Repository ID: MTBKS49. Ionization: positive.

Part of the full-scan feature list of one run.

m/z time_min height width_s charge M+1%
717.291 16.32 1.2e2 5 - -
697.305 16.32 1.0e2 7 - -
612.956 16.32 7.4e1 6 - -
650.304 16.32 6.0e1 5 - -
627.283 16.32 5.7e1 8 - -
745.283 16.32 5.4e1 8 - -
722.294 16.32 4.9e1 4 - -
644.281 16.32 4.3e1 9 - -
687.278 16.33 1.9e2 8 1 54
647.306 16.33 1.6e2 4 - -
699.292 16.33 1.2e2 5 - -
728.293 16.33 1.2e2 7 - -
719.296 16.33 5.6e1 3 - -
724.305 16.33 5.2e1 4 - -
627.292 16.33 5.1e1 5 - -
613.959 16.33 5.1e1 7 2 113
581.254 16.33 4.4e1 4 - -
703.284 16.34 1.1e2 9 1 52
686.294 16.34 9.9e1 7 - -
670.282 16.34 8.1e1 6 - -
615.449 16.34 4.0e1 5 - -
703.293 16.35 1.1e2 6 - -
721.273 16.35 8.6e1 3 - -
733.285 16.35 5.7e1 9 - -
607.679 16.35 4.1e1 6 - -
876.663 16.35 4.1e1 6 - -
608.555 16.36 1.4e2 3 - -
832.647 16.36 6.7e1 4 1 41
557.424 16.36 6.1e1 3 - -
335.261 16.37 9.3e1 5 1 28
929.589 16.37 4.8e1 5 - -
947.521 16.38 1.7e2 6 1 52
716.574 16.38 1.3e2 10 1 46
900.535 16.38 9.9e1 6 1 48
567.444 16.38 9.5e1 4 - -
307.226 16.38 9.5e1 4 - -
860.492 16.38 7.6e1 3 1 44
461.324 16.38 5.9e1 5 - -
854.484 16.38 5.3e1 3 - -
1017.461 16.38 5.0e1 4 - -
1015.465 16.38 3.8e1 4 - -
541.393 16.39 9.2e1 5 1 54
788.618 16.39 8.5e1 6 - -
501.355 16.39 7.1e1 7 1 34
905.492 16.39 6.8e1 6 - -
825.434 16.39 6.2e1 5 - -
820.476 16.40 7.4e1 5 - -
307.229 16.40 7.3e1 4 - -
501.362 16.40 7.0e1 4 1 35
865.463 16.41 4.6e1 6 1 69
717.583 16.41 7.1e1 4 - -
793.559 16.41 3.9e1 5 - -
724.491 16.41 3.6e1 14 - -
744.590 16.44 9.2e1 6 1 53
102.077 16.44 7.3e1 7 - -
381.351 16.44 3.7e1 5 - -
674.291 16.45 3.8e1 4 - -
700.557 16.46 8.7e1 5 1 55
595.466 16.46 4.1e1 11 - -
106.908 16.47 9.7e1 37 - -
689.274 16.47 4.7e1 5 - -
808.567 16.47 4.5e1 6 - -
808.554 16.48 5.5e1 7 - -
611.070 16.48 4.2e1 5 - -
656.533 16.52 8.5e1 6 - -
580.263 16.52 8.0e1 3 - -
190.960 16.52 4.2e1 13 - -
614.482 16.52 3.9e1 3 - -
612.508 16.52 8.8e1 6 - -
613.495 16.54 9.4e1 6 - -
583.435 16.55 4.5e1 5 - -
445.315 16.57 6.3e1 8 1 34
437.151 16.57 5.9e1 8 - -
568.480 16.58 5.4e1 5 - -
762.526 16.58 4.8e1 3 1 62
653.291 16.58 4.2e1 5 - -
638.288 16.58 3.7e1 6 - -
435.150 16.58 6.5e1 8 - -
655.289 16.59 6.1e1 6 - -
637.290 16.59 5.4e1 6 - -
144.983 16.59 5.2e1 38 - -
524.453 16.59 4.8e1 6 - -
377.220 16.63 1.3e2 6 - -
750.521 16.65 1.1e2 4 1 50
571.440 16.65 9.8e1 3 - -
261.146 16.65 4.5e1 5 - -
167.034 16.66 1.2e2 4 - -
572.439 16.66 6.3e1 2 - -
259.189 16.70 7.6e1 4 - -
129.055 16.70 5.6e1 5 - -
188.960 16.70 3.7e1 19 - -
441.373 16.73 5.0e1 8 - -
102.076 16.77 7.7e1 18 - -
431.356 16.77 6.6e1 6 - -
465.228 16.79 3.7e1 9 - -
639.281 16.80 4.5e1 7 - -
445.368 16.83 5.0e1 5 - -
108.907 16.87 9.0e1 37 - -
559.439 16.87 8.2e1 4 1 55
738.523 16.88 1.6e2 3 1 47
